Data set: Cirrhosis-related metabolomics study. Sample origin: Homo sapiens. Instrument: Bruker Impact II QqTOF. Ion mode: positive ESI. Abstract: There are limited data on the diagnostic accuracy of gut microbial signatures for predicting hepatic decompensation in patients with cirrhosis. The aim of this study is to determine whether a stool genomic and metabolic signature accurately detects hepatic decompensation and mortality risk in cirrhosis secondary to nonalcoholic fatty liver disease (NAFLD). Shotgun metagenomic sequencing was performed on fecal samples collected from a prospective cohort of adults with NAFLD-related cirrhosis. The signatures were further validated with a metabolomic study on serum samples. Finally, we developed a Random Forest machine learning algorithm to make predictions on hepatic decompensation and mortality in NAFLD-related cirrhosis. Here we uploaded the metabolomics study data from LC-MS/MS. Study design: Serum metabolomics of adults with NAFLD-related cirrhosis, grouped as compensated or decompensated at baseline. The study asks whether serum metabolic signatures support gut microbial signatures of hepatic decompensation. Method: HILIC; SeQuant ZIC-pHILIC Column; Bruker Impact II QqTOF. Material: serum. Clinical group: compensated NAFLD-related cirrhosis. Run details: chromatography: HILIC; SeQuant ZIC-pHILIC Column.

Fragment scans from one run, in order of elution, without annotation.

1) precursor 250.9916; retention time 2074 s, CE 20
strong (>30%): 196.9672 223.9773 241.9874 250.9882

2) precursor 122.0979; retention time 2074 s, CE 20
strong (>30%): 122.0975

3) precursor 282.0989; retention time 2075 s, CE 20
strong (>30%): 73.0279 282.0990

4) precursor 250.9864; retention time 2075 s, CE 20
strong (>30%): 196.9657 223.9768 241.9865 250.9870

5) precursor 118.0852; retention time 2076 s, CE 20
strong (>30%): 72.0809
medium (5-30%): 70.0652

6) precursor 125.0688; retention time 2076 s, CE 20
strong (>30%): 125.0722

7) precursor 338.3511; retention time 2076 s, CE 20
strong (>30%): 90.0555

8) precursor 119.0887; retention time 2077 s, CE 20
strong (>30%): 72.0808

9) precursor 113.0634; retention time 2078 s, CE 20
strong (>30%): 70.0653

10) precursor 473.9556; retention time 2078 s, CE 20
strong (>30%): 473.9578

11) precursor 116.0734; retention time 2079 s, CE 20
strong (>30%): 70.0648 72.0806

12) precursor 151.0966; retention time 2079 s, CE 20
strong (>30%): 95.0604
